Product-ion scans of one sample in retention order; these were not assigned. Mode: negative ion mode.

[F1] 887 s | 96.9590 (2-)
• 96.959: 100%
• 79.956: 9%
• 78.958: 4%
• 78.966: 3%
• 76.969: 1%

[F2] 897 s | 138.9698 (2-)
• 94.980: 100%
• 79.956: 69%
• 138.970: 45%

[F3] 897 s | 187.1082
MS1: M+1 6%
• 143.118: 100%

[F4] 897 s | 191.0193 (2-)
• 111.008: 100%
• 87.008: 30%
• 191.020: 29%
• 85.029: 18%
• 129.018: 8%

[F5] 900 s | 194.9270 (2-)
• 96.959: 100%

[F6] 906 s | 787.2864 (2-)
• 787.288: 100%
• 214.083: 49%
• 196.073: 44%
• 113.035: 28%
• 100.039: 22%
• 262.094: 21%
• 96.008: 19%
• 59.013: 18%
• 101.023: 13%
• 119.034: 13%

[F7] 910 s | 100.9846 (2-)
• 56.995: 100%
• 60.992: 54%
• 58.937: 7%
• 77.942: 7%
• 86.754: 6%
• 82.984: 6%
• 79.192: 6%
• 107.875: 6%
• 105.412: 5%
• 76.022: 5%

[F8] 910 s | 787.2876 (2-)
• 787.287: 100%
• 214.083: 44%
• 196.072: 42%
• 262.094: 23%
• 113.035: 21%
• 100.039: 19%
• 96.008: 19%
• 59.013: 18%
• 119.034: 11%
• 179.044: 11%

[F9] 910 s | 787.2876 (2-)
• 787.288: 100%
• 214.084: 44%
• 196.072: 44%
• 262.093: 26%
• 113.035: 24%
• 100.039: 21%
• 96.008: 17%
• 59.013: 17%
• 202.071: 11%
• 119.034: 11%

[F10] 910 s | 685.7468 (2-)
• 685.749: 100%
• 196.072: 30%
• 214.083: 30%
• 113.035: 18%
• 262.094: 17%
• 59.013: 12%
• 100.039: 12%
• 96.008: 11%
• 202.072: 7%
• 179.043: 7%

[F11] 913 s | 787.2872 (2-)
• 787.289: 100%
• 196.072: 52%
• 214.083: 51%
• 262.094: 24%
• 113.035: 22%
• 100.039: 18%
• 59.013: 16%
• 96.008: 15%
• 119.034: 12%
• 179.045: 11%

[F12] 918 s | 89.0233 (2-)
• 89.023: 100%
• 71.013: 2%
• 107.889: 2%
• 58.941: 2%
• 76.323: 1%
• 60.992: 1%
• 57.769: 1%
• 82.947: 1%
• 79.355: 1%
• 57.765: 1%

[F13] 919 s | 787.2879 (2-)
• 787.289: 100%
• 214.083: 59%
• 196.073: 55%
• 262.094: 39%
• 96.008: 26%
• 113.035: 25%
• 100.039: 21%
• 179.046: 19%
• 59.013: 18%
• 119.034: 10%

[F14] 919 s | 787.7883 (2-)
• 787.789: 100%
• 196.073: 44%
• 214.083: 43%
• 262.094: 28%
• 113.035: 19%
• 100.039: 18%
• 96.008: 16%
• 179.045: 12%
• 59.013: 12%
• 215.086: 8%

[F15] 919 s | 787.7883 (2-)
• 787.791: 100%
• 214.083: 53%
• 196.073: 48%
• 262.094: 35%
• 113.035: 26%
• 96.008: 24%
• 100.039: 18%
• 59.013: 14%
• 179.046: 13%
• 119.034: 13%

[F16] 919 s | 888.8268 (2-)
• 888.827: 100%
• 196.073: 94%
• 214.083: 93%
• 262.094: 65%
• 113.035: 41%
• 96.008: 41%
• 100.039: 38%
• 179.046: 32%
• 59.013: 28%
• 119.034: 21%

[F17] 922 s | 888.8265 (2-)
• 888.828: 100%
• 196.073: 97%
• 214.083: 95%
• 262.094: 63%
• 113.035: 45%
• 96.008: 40%
• 100.039: 35%
• 179.046: 32%
• 59.013: 29%
• 125.024: 27%

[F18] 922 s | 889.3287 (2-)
• 889.330: 100%
• 196.073: 89%
• 214.083: 80%
• 262.094: 54%
• 113.035: 43%
• 96.008: 37%
• 100.039: 33%
• 59.013: 28%
• 179.046: 26%
• 125.024: 21%

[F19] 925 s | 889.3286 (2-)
• 889.330: 100%
• 196.073: 91%
• 214.083: 85%
• 262.094: 55%
• 113.035: 45%
• 96.008: 41%
• 100.039: 40%
• 59.013: 27%
• 179.045: 27%
• 125.023: 26%

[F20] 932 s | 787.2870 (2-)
• 787.288: 100%
• 196.073: 51%
• 214.083: 50%
• 262.093: 33%
• 113.035: 21%
• 96.008: 16%
• 100.039: 16%
• 59.013: 12%
• 179.045: 11%
• 119.034: 9%

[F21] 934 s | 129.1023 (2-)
• 129.103: 100%
• 58.029: 68%
• 112.076: 27%
• 83.060: 18%
• 100.076: 5%
• 80.144: 4%
• 133.276: 4%
• 83.856: 3%
• 83.921: 3%
• 77.949: 3%

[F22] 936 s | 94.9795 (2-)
• 76.969: 100%
• 94.980: 41%

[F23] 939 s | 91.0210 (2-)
• 74.990: 100%
• 93.000: 65%
• 91.021: 16%
• 59.966: 12%

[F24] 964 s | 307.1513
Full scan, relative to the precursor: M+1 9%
• 145.098: 100%
• 217.119: 36%
• 307.151: 26%
• 101.024: 10%

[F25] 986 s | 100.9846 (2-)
• 56.995: 100%
• 60.992: 55%
• 58.941: 6%
• 83.111: 5%
• 67.067: 4%
• 70.013: 4%
• 96.235: 4%
• 107.889: 4%
• 70.035: 4%
• 86.373: 4%

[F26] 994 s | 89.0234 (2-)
• 89.023: 100%
• 87.007: 2%
• 71.012: 2%
• 83.667: 1%
• 83.623: 1%
• 77.945: 1%
• 96.360: 1%
• 79.903: 1%
• 86.366: 1%
• 70.325: 1%

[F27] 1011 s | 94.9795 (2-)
• 76.969: 100%
• 94.980: 40%

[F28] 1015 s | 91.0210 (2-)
• 74.990: 100%
• 93.000: 68%
• 91.021: 18%
• 59.966: 12%
• 75.961: 4%

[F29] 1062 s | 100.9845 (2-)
• 56.995: 100%
• 60.992: 50%
• 76.570: 6%
• 77.947: 5%
• 58.938: 5%
• 76.519: 5%
• 70.252: 4%
• 96.235: 4%
• 83.684: 4%

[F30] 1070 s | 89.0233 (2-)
• 89.023: 100%
• 71.012: 2%
• 87.008: 2%
• 96.245: 1%
• 70.199: 1%
• 73.200: 1%
• 96.229: 1%
• 70.291: 1%
• 70.226: 1%
• 77.945: 1%

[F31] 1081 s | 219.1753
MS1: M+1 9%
• 219.176: 100%
• 133.064: 2%
• 107.883: 1%
• 155.196: 1%
• 77.945: 1%
• 207.994: 1%

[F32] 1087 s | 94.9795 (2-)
• 76.969: 100%
• 94.980: 42%

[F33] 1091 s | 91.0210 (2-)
• 74.990: 100%
• 93.000: 73%
• 91.021: 15%
• 59.966: 11%
• 75.961: 5%

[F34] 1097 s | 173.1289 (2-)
• 173.129: 100%
• 127.124: 1%
• 133.095: 1%
• 155.238: 1%
• 154.947: 1%
• 171.114: 1%
• 183.414: 1%

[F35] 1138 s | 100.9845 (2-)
• 56.995: 100%
• 60.992: 58%
• 77.945: 6%
• 70.195: 5%
• 96.233: 5%
• 86.368: 5%
• 73.247: 5%
• 54.130: 5%
• 83.573: 4%
• 87.498: 4%

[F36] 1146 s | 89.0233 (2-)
• 89.023: 100%
• 71.013: 2%
• 87.007: 2%
• 82.855: 1%
• 58.940: 1%
• 77.944: 1%
• 54.131: 1%
• 50.286: 1%
• 77.949: 1%
• 56.682: 1%

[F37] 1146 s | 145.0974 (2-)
• 145.097: 100%
• 132.853: 1%
• 154.953: 1%
• 107.886: 1%
• 58.941: 1%
• 77.949: 1%
• 76.217: 1%
• 83.539: 1%
• 77.788: 1%
• 70.195: 1%

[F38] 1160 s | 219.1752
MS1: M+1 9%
• 219.176: 100%
• 133.122: 1%
• 107.876: 1%
• 145.977: 1%
• 77.943: 1%
• 215.035: 1%
• 91.858: 1%
• 125.026: 1%

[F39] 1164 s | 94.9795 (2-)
• 76.969: 100%
• 94.980: 45%

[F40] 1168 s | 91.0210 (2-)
• 74.990: 100%
• 93.000: 69%
• 91.021: 16%
• 59.966: 11%

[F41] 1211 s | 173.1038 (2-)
• 131.082: 100%
• 173.104: 19%
• 156.077: 6%

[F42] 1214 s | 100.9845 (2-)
• 56.995: 100%
• 60.992: 58%
• 70.306: 6%
• 86.368: 6%
• 64.420: 6%
• 107.886: 5%
• 76.511: 5%
• 80.102: 5%
• 76.603: 5%
• 70.191: 5%

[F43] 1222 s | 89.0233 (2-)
• 89.023: 100%
• 71.013: 2%
• 87.008: 1%
• 59.012: 1%
• 67.452: 1%
• 73.316: 1%
• 58.943: 1%
• 76.467: 1%
• 70.292: 1%
• 73.244: 1%

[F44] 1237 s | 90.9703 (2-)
• 74.990: 100%
• 93.000: 70%
• 59.966: 11%
• 90.970: 10%
• 75.961: 5%

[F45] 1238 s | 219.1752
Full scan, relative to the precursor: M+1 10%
• 219.175: 100%
• 132.956: 1%
• 155.083: 1%
• 183.227: 1%
• 107.889: 1%
• 133.065: 1%
• 77.951: 1%
• 100.857: 1%

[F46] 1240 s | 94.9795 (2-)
• 76.969: 100%
• 94.980: 43%

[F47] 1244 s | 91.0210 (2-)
• 74.990: 100%
• 93.000: 72%
• 91.021: 18%
• 59.966: 10%
• 75.961: 4%

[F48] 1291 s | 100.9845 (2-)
• 56.995: 100%
• 60.992: 52%
• 83.259: 6%
• 72.978: 5%
• 72.967: 4%
• 83.277: 4%
• 73.068: 4%
• 62.050: 4%
• 54.129: 4%

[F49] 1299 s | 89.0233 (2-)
• 89.023: 100%
• 87.007: 2%
• 71.013: 2%
• 77.953: 1%
• 73.344: 1%
• 76.571: 1%
• 73.261: 1%
• 76.494: 1%
• 70.304: 1%
• 70.317: 1%

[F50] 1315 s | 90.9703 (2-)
• 74.990: 100%
• 93.000: 71%
• 90.970: 11%
• 59.966: 11%
• 75.961: 4%

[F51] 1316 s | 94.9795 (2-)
• 76.969: 100%
• 94.980: 42%

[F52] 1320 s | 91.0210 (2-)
• 74.990: 100%
• 93.000: 70%
• 91.021: 15%
• 59.966: 11%
• 75.961: 4%

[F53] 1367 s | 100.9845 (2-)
• 56.995: 100%
• 60.992: 67%
• 83.791: 6%
• 76.737: 6%
• 67.560: 6%
• 73.505: 5%
• 76.780: 5%
• 64.423: 5%
• 70.703: 5%
• 54.435: 4%

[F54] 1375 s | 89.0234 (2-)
• 89.023: 100%
• 71.013: 4%
• 87.007: 2%
• 76.693: 1%
• 77.951: 1%
• 76.917: 1%
• 73.275: 1%
• 70.313: 1%
• 70.335: 1%
• 70.702: 1%

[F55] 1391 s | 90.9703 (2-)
• 74.990: 100%
• 93.000: 69%
• 90.970: 12%
• 59.966: 11%
• 75.961: 5%

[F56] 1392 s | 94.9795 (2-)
• 76.969: 100%
• 94.980: 42%

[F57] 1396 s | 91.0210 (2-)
• 74.990: 100%
• 93.000: 70%
• 91.021: 16%
• 59.966: 12%
• 75.961: 5%

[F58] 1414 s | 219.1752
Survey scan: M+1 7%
• 219.176: 100%
• 133.173: 1%
• 133.065: 1%
• 58.074: 1%
• 56.010: 1%
• 116.118: 1%

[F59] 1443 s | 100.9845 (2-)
• 56.995: 100%
• 60.992: 53%
• 107.879: 5%
• 58.939: 5%
• 76.590: 4%
• 70.338: 4%

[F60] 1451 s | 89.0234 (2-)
• 89.023: 100%
• 71.013: 3%
• 87.007: 1%
• 73.057: 1%
• 100.899: 1%
• 70.041: 1%
• 70.046: 1%
• 83.392: 1%
• 70.180: 1%
• 67.218: 1%

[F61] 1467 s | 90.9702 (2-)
• 74.990: 100%
• 93.000: 73%
• 59.966: 12%
• 90.970: 12%
• 75.961: 5%

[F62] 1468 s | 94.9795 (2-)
• 76.969: 100%
• 94.980: 41%

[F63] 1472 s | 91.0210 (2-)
• 74.990: 100%
• 93.000: 74%
• 91.021: 17%
• 59.966: 13%
• 75.961: 6%

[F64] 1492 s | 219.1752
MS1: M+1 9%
• 219.176: 100%
• 58.940: 1%
• 133.039: 1%
• 155.178: 1%
• 107.888: 1%
• 133.064: 1%
• 138.934: 1%
• 155.164: 1%
• 79.914: 1%

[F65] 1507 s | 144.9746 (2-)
• 56.995: 100%
• 155.297: 70%
• 133.139: 67%
• 159.061: 63%
• 70.665: 55%
• 84.087: 48%
• 88.045: 48%
• 133.149: 45%
• 103.705: 44%
• 73.449: 40%

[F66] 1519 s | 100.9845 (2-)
• 56.995: 100%
• 60.992: 56%

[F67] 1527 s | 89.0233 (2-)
• 89.023: 100%
• 71.013: 3%
• 87.008: 1%
• 70.697: 1%
• 58.936: 1%
• 59.013: 1%
• 107.880: 1%
• 76.609: 1%
• 76.669: 1%
• 64.414: 1%

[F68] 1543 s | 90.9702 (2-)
• 74.990: 100%
• 93.000: 69%
• 59.966: 12%
• 90.970: 10%

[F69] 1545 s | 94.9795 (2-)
• 76.969: 100%
• 94.980: 42%

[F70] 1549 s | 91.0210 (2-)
• 74.990: 100%
• 93.000: 71%
• 91.021: 16%
• 59.966: 13%
• 75.961: 5%

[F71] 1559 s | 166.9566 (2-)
• 122.967: 100%
• 166.957: 41%
• 140.977: 27%
• 60.992: 26%
• 56.995: 14%
• 184.968: 12%
• 59.984: 8%

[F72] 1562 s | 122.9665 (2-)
• 56.995: 100%
• 59.984: 90%
• 96.234: 16%
• 107.890: 14%
• 133.120: 13%
• 91.885: 13%
• 73.459: 12%
• 76.690: 12%
• 54.133: 12%
• 83.669: 12%

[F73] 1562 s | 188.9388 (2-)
• 188.939: 100%
• 56.995: 30%
• 59.984: 29%
• 206.950: 16%
• 162.959: 4%
• 133.009: 2%
• 155.134: 1%

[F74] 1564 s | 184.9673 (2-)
• 122.967: 100%
• 166.957: 36%
• 60.992: 26%
• 140.977: 20%
• 56.995: 19%
• 184.968: 11%
• 96.987: 5%

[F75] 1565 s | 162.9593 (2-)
• 56.995: 100%
• 122.967: 72%
• 162.960: 33%
• 166.957: 29%
• 140.977: 18%
• 184.967: 7%

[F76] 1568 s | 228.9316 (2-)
• 188.939: 100%
• 56.995: 20%
• 206.950: 19%
• 228.932: 13%
• 59.984: 13%

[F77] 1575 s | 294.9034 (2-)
• 188.939: 100%
• 294.904: 67%
• 56.995: 33%
• 59.984: 20%
• 206.950: 19%
• 312.915: 19%

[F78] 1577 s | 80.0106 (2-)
• 70.557: 100%
• 73.577: 91%
• 70.553: 89%
• 76.567: 88%
• 70.349: 83%
• 76.814: 83%
• 76.849: 81%
• 83.737: 80%
• 70.373: 76%
• 70.368: 75%

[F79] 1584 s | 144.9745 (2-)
• 56.995: 100%
• 155.428: 12%
• 76.897: 10%
• 76.893: 9%
• 60.992: 8%
• 73.654: 8%
• 73.659: 8%
• 70.621: 8%
• 100.984: 8%
• 80.349: 8%

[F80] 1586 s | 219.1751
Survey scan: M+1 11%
• 219.176: 100%
• 133.065: 1%
• 107.890: 1%
• 133.169: 1%
• 83.883: 1%
• 91.952: 1%
• 50.003: 1%
• 75.066: 1%

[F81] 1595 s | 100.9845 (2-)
• 56.995: 100%
• 60.992: 52%

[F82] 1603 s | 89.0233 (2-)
• 89.023: 100%
• 71.013: 3%
• 87.007: 3%
• 73.408: 1%
• 76.605: 1%
• 83.818: 1%
• 106.604: 1%
• 76.687: 1%
• 76.577: 1%
• 64.425: 1%

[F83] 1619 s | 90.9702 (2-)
• 74.990: 100%
• 93.000: 71%
• 59.966: 11%
• 90.970: 11%

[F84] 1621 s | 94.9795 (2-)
• 76.969: 100%
• 94.980: 42%

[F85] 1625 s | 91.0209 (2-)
• 74.990: 100%
• 93.000: 72%
• 91.021: 17%
• 59.966: 11%
• 75.961: 5%

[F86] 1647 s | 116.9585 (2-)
• 60.992: 100%
• 72.969: 28%
• 73.028: 11%

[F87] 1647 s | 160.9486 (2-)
• 60.992: 100%
• 72.969: 45%
• 116.959: 20%

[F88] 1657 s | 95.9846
• 77.969: 100%
• 73.316: 8%
• 69.707: 7%
• 89.135: 7%
• 64.749: 7%
• 73.053: 7%
• 83.752: 6%
• 53.846: 6%

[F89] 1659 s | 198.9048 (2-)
• 60.992: 100%
• 154.915: 46%
• 198.905: 20%
• 172.925: 7%

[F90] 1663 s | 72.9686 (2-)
• 77.948: 100%
• 67.630: 98%
• 54.131: 93%
• 70.503: 85%
• 64.987: 82%
• 70.524: 81%
• 67.705: 78%
• 65.021: 76%
• 62.430: 73%
• 76.826: 73%

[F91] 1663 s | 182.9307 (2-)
• 138.941: 100%
• 60.992: 55%
• 182.931: 43%
• 56.995: 20%
• 156.951: 15%
• 59.984: 10%
• 155.372: 5%
• 200.942: 5%
• 76.963: 5%
• 76.958: 4%

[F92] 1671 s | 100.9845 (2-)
• 56.995: 100%
• 60.992: 50%
• 96.236: 6%
• 86.372: 4%

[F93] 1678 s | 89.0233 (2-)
• 89.023: 100%
• 71.012: 4%
• 87.007: 3%
• 70.432: 1%
• 70.402: 1%
• 107.879: 1%
• 59.012: 1%
• 54.128: 1%
• 73.460: 1%
• 73.464: 1%

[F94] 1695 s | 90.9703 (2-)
• 74.990: 100%
• 93.000: 70%
• 59.966: 12%
• 90.970: 10%
• 75.961: 5%

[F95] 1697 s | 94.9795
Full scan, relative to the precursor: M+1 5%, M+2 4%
• 76.969: 100%
• 94.980: 43%

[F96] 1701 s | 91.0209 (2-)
• 74.990: 100%
• 93.000: 67%
• 91.021: 15%
• 59.966: 12%
• 75.961: 6%

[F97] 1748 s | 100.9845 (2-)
• 56.995: 100%
• 60.992: 62%
• 70.706: 4%

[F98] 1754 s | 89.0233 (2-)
• 89.023: 100%
• 71.013: 3%
• 107.885: 1%
• 73.416: 1%
• 87.008: 1%
• 86.368: 1%
• 70.406: 1%
• 70.390: 1%
• 83.870: 1%
• 70.302: 1%

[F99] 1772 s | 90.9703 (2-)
• 74.990: 100%
• 93.000: 75%
• 90.970: 14%
• 59.966: 12%
• 75.961: 5%

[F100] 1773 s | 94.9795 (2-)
• 76.969: 100%
• 94.980: 41%

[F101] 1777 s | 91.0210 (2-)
• 74.990: 100%
• 93.000: 65%
• 91.021: 16%
• 59.966: 11%
• 75.961: 5%

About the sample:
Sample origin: Homo sapiens
MS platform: Thermo Q Exactive HF hybrid Orbitrap
This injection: material: feces; time: infancy; clinical group: not peanut allergic (tolerant); chromatography: HILIC; SeQuant ZIC-pHILIC (150 x 2.1 mm,5um); allergic infant: Tolerant infant
Dataset: Stool global metabolite levels in peanut allergy (Part 2)
Accession: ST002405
